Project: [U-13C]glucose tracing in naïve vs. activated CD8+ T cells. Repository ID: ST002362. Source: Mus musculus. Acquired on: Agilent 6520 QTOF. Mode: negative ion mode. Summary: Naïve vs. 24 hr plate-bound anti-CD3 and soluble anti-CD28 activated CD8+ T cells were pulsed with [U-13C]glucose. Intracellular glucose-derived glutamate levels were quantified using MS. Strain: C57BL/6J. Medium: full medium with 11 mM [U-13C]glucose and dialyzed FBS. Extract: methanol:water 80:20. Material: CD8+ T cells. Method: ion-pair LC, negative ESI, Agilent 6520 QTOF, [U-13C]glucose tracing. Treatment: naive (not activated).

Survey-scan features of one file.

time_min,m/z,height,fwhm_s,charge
6.93,164.956,6.3e3,4,-
6.94,68.996,5.9e4,28,-
6.96,189.051,3.9e3,2,-
6.96,213.048,5.7e3,2,1
6.97,306.076,6.8e3,2,1
6.98,96.969,5.5e4,7,-
6.98,265.020,2.2e4,2,1
6.98,384.980,4.5e3,2,-
6.98,243.039,6.7e4,2,1
6.98,433.071,6.2e3,2,1
6.98,203.020,5.2e3,2,-
6.98,481.163,4.9e3,1,1
6.98,128.038,3.7e3,2,-
6.98,145.062,4.7e5,2,1
6.98,313.113,3.6e4,2,1
6.98,127.051,1.5e4,2,-
6.99,405.142,1.4e4,1,1
6.99,357.050,1.1e4,1,1
7.00,757.251,1.0e4,1,1
7.01,237.092,8.9e5,8,1
7.03,475.192,4.2e5,6,1
7.03,104.035,5.6e3,2,-
7.07,337.066,6.5e3,10,1
7.09,336.071,1.1e4,10,-
7.09,245.043,1.3e4,3,1
7.09,497.173,8.0e4,9,1
7.10,335.069,1.1e5,10,-
7.11,131.046,2.9e4,3,-
7.11,757.252,1.2e4,5,1
7.12,391.126,4.0e3,3,1
7.14,357.050,1.0e4,2,1
7.14,305.079,8.7e3,5,1
7.15,579.207,6.9e3,2,1
7.16,494.194,3.5e4,3,1
7.18,345.079,1.2e4,3,1
7.18,602.182,5.9e3,2,1
7.18,302.101,1.9e5,3,1
7.18,354.072,5.4e4,3,1
7.18,370.088,1.2e4,3,1
7.18,816.307,3.8e3,2,1
7.18,242.080,3.0e4,3,1
7.18,292.072,2.3e4,3,1
7.18,305.109,8.4e3,2,-
7.18,868.278,3.8e3,2,1
7.20,132.030,4.8e3,10,-
7.24,301.053,6.8e3,3,-
7.26,194.946,4.7e3,8,-
7.26,96.968,3.3e4,43,-
7.26,164.956,5.4e3,8,-
7.27,216.927,3.9e3,6,-
7.29,274.104,6.7e3,2,1
7.32,334.005,7.7e3,4,-
7.33,214.048,1.6e5,3,1
7.33,292.080,7.0e4,3,1
7.33,312.025,1.6e4,3,1
7.33,451.087,9.7e3,2,1
7.33,529.118,7.6e3,2,1
7.33,429.104,7.5e3,2,1
7.33,282.035,7.1e3,4,-
7.33,217.057,4.6e3,3,-
7.33,291.076,4.0e3,3,-
7.33,382.121,5.0e3,3,-
7.34,528.191,3.9e3,2,-
7.35,313.134,7.9e3,3,1
7.38,280.034,1.2e4,6,-
7.38,168.042,1.4e4,6,1
7.39,218.035,5.0e3,9,-
7.39,228.064,3.9e4,5,-
7.40,955.972,6.0e3,21,1
7.48,277.033,1.1e4,3,1
7.48,231.081,4.5e3,4,-
7.49,225.062,1.2e5,3,1
7.49,215.032,5.9e4,3,1
7.49,179.055,1.1e4,3,1
7.49,132.030,6.7e3,5,-
7.50,320.074,8.6e3,2,-
7.51,281.030,1.6e4,5,1
7.51,237.988,1.4e4,7,-
7.52,140.011,7.5e4,7,-
7.52,78.959,1.0e4,11,-
7.52,303.012,5.8e3,6,-
7.52,400.990,4.3e3,5,1
7.53,259.968,6.1e3,9,-
7.53,207.999,6.1e3,10,-
7.57,494.168,5.3e3,7,-
7.64,389.125,7.5e3,7,-
7.64,451.124,6.7e3,8,-
7.71,346.055,3.9e3,6,1
7.85,293.061,6.6e3,6,-
7.85,231.063,4.8e3,5,-
7.86,347.216,7.6e3,3,1
7.86,619.302,4.7e3,3,1
7.86,521.328,4.5e3,3,1
7.86,557.304,4.5e3,3,-
7.86,173.104,1.3e5,4,1
7.86,271.081,1.2e4,5,1
7.86,383.192,7.9e3,4,1
7.86,131.082,6.2e3,4,1
7.87,248.960,2.2e4,6,-
7.87,369.198,1.6e4,4,1
